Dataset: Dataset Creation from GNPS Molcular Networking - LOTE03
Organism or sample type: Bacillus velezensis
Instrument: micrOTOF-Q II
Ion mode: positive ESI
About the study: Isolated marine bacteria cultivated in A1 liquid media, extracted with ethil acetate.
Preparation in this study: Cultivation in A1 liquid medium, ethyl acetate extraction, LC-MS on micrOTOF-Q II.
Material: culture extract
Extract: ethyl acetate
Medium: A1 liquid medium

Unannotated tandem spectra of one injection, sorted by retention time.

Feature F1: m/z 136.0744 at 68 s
(90.9818, 84)
(91.0446, 999)
(91.6102, 84)
(97.8130, 64)
(120.0460, 297)

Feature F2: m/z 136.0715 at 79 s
(91.0515, 502)
(91.9515, 113)
(92.0443, 999)
(120.0415, 292)

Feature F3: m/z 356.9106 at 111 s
(189.9787, 55)
(207.7935, 53)
(211.2513, 53)
(281.9917, 73)
(288.9261, 999)
(289.1302, 45)
(289.8406, 50)
(309.2039, 118)
(315.1593, 170)
(338.3358, 50)
(355.2978, 155)

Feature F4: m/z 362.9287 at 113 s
(90.9770, 999)
(158.9603, 714)
(182.1024, 161)
(224.8671, 285)
(281.1633, 606)
(294.9666, 553)
(295.0239, 500)
(296.1105, 125)
(299.0329, 535)
(319.1995, 731)
(361.2499, 589)

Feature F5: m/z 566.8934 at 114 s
(90.9765, 83)
(226.9523, 55)
(288.9132, 60)
(294.9467, 281)
(362.9205, 999)
(368.8948, 58)
(430.9167, 208)

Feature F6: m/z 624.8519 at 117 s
(91.9761, 413)
(133.9867, 451)
(276.8927, 461)
(283.0758, 643)
(314.9176, 394)
(316.9851, 432)
(328.7882, 413)
(352.8878, 999)
(372.7393, 605)
(383.9897, 394)
(402.8213, 413)
(413.2744, 413)
(431.1032, 413)
(439.1655, 596)

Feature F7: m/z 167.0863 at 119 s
(91.0631, 81)
(94.0691, 185)
(95.0329, 99)
(96.0361, 999)
(103.9799, 64)
(104.0477, 137)
(106.0689, 124)
(107.0173, 137)
(110.0402, 113)
(122.0680, 132)
(123.0849, 46)
(133.0580, 105)
(148.0553, 86)
(150.0595, 91)

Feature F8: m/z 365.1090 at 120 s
(96.0426, 349)
(99.0279, 108)
(107.0635, 141)
(108.0423, 206)
(109.0462, 123)
(113.0330, 243)
(122.0722, 114)
(263.0081, 104)
(269.1790, 147)
(328.0647, 108)
(345.1916, 156)
(349.1089, 147)
(363.1696, 303)
(365.1126, 999)

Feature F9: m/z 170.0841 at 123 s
(94.0611, 371)
(95.0503, 80)
(96.0462, 187)
(105.0486, 130)
(106.0629, 999)
(107.0651, 96)
(108.0435, 289)
(113.0141, 109)
(122.0510, 93)
(123.0720, 912)
(134.0597, 636)
(135.1068, 89)
(136.0784, 187)
(153.0627, 102)

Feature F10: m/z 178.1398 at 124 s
(91.0453, 272)
(93.0524, 628)
(95.0544, 237)
(97.0677, 279)
(106.0602, 531)
(107.0718, 352)
(108.0757, 999)
(109.0779, 489)
(120.0823, 231)
(121.0728, 864)
(123.0899, 293)
(133.0713, 287)
(135.0919, 341)
(137.1028, 230)

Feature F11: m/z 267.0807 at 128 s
(98.0542, 88)
(99.0509, 93)
(107.0603, 135)
(109.0505, 241)
(118.0729, 158)
(119.0301, 293)
(122.0641, 175)
(123.0718, 350)
(125.0731, 141)
(135.0477, 98)
(136.0657, 527)
(155.1041, 104)
(265.1035, 219)
(267.0784, 999)

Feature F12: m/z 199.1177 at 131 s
(94.0562, 402)
(95.0619, 505)
(96.0836, 381)
(98.0500, 999)
(99.0132, 433)
(108.0617, 391)
(111.0007, 433)
(113.0673, 484)
(121.0504, 443)
(124.0473, 700)
(125.0743, 505)
(127.0885, 484)
(138.0601, 515)
(142.0598, 453)

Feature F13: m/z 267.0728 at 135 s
(94.0897, 282)
(96.0341, 324)
(103.0490, 211)
(105.0618, 232)
(113.0233, 169)
(119.0420, 84)
(122.0663, 148)
(123.0768, 282)
(124.0760, 303)
(136.0599, 999)
(137.0114, 260)
(265.1078, 253)

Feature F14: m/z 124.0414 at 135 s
(90.1925, 361)
(108.0413, 999)

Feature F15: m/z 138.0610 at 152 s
(75.0591, 87)
(90.0006, 93)
(91.0493, 401)
(92.0502, 279)
(120.0429, 999)
(121.0436, 221)

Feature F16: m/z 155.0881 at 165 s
(91.0499, 290)
(93.0473, 322)
(96.0283, 387)
(97.0176, 290)
(97.9746, 169)
(98.0577, 210)
(99.0412, 153)
(100.9674, 330)
(107.0842, 411)
(108.0724, 999)
(109.0797, 403)
(110.0919, 314)
(111.0625, 370)
(112.0130, 274)

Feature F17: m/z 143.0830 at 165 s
(99.0183, 119)
(112.0360, 93)
(113.0265, 999)
(126.0507, 104)

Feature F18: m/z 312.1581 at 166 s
(94.0292, 56)
(98.0489, 60)
(110.0534, 150)
(111.0574, 68)
(120.0482, 77)
(123.0812, 76)
(124.0388, 71)
(136.0660, 60)
(138.9588, 69)
(142.0369, 71)
(294.0013, 69)
(294.0826, 61)
(296.0384, 72)
(312.1539, 999)

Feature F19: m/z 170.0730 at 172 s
(86.0445, 261)
(94.0578, 149)
(96.0577, 131)
(97.0668, 113)
(98.0562, 200)
(113.0677, 160)
(122.0706, 294)
(123.0772, 999)
(124.0951, 54)

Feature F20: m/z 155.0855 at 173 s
(73.9137, 70)
(91.0454, 211)
(93.0549, 167)
(95.0069, 205)
(95.0728, 216)
(98.0548, 324)
(99.0864, 972)
(108.0596, 97)
(110.0680, 232)
(127.0818, 999)
(136.0716, 200)

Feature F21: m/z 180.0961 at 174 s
(59.9223, 234)
(96.0400, 339)
(99.0298, 117)
(102.0372, 163)
(103.0197, 180)
(105.0588, 184)
(110.0325, 999)
(111.0267, 272)
(117.0564, 192)
(122.0559, 489)
(136.0846, 171)
(162.1218, 138)

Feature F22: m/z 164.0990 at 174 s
(92.0153, 225)
(94.0261, 262)
(95.0512, 225)
(96.0541, 256)
(105.0640, 950)
(108.0415, 323)
(109.0508, 573)
(117.0532, 225)
(118.0399, 256)
(119.0393, 426)
(120.0410, 999)
(121.0879, 372)
(136.0752, 225)
(150.0782, 238)

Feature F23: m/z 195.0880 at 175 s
(99.1003, 319)
(104.0389, 282)
(105.0398, 313)
(106.0593, 638)
(107.0723, 386)
(110.0631, 999)
(112.0340, 368)
(122.0696, 521)
(123.0595, 429)
(125.0791, 705)
(127.0825, 264)
(136.0366, 251)
(137.0418, 251)
(165.0150, 257)

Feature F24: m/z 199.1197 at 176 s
(95.0499, 144)
(98.0562, 446)
(100.0664, 175)
(107.0413, 144)
(108.0310, 135)
(110.0627, 153)
(111.0361, 194)
(116.0998, 266)
(119.0110, 194)
(124.1142, 171)
(124.9420, 198)
(125.0675, 999)
(127.1218, 171)
(132.0365, 198)

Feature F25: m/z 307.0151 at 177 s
(82.0598, 78)
(94.0333, 86)
(97.0676, 150)
(98.0540, 259)
(99.0873, 359)
(109.0591, 55)
(110.0554, 126)
(113.0185, 60)
(115.0841, 57)
(127.0821, 479)
(133.0303, 81)
(155.0867, 999)
(283.0154, 63)
(305.0070, 73)

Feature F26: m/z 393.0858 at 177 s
(82.0193, 288)
(121.0340, 463)
(122.0575, 349)
(128.9917, 288)
(134.0554, 261)
(268.0746, 402)
(305.0067, 268)
(307.0014, 999)
(308.0166, 657)
(310.1288, 355)
(315.0224, 255)
(323.0829, 275)
(341.0948, 382)
(352.0435, 248)

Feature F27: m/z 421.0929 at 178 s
(116.0737, 219)
(151.9927, 204)
(266.0439, 292)
(267.0763, 630)
(269.0518, 200)
(297.0616, 246)
(305.1365, 196)
(307.0187, 258)
(329.0478, 196)
(334.0479, 461)
(336.0367, 999)
(352.0390, 246)
(398.6776, 207)
(421.0970, 741)

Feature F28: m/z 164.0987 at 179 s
(93.0265, 346)
(94.0306, 729)
(95.0507, 160)
(96.0484, 467)
(105.0628, 133)
(107.0359, 459)
(108.0425, 631)
(109.0382, 117)
(119.0337, 223)
(120.0401, 999)
(121.0482, 964)
(122.0524, 807)
(149.0742, 248)
(164.0948, 792)

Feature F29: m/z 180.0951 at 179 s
(91.0460, 127)
(93.0714, 120)
(94.0372, 130)
(96.0393, 387)
(107.0456, 168)
(108.0351, 263)
(110.0319, 999)
(111.0538, 127)
(122.0546, 150)
(123.0567, 137)
(131.0543, 144)
(132.0544, 178)
(135.0285, 150)
(137.0806, 363)

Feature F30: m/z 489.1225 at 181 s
(109.0712, 93)
(317.0241, 74)
(319.9917, 87)
(335.0273, 248)
(336.0712, 78)
(338.0465, 84)
(351.0640, 132)
(353.0556, 999)
(354.0615, 328)
(363.0121, 128)
(366.0506, 83)
(376.0717, 541)
(377.0676, 87)
(404.1016, 79)
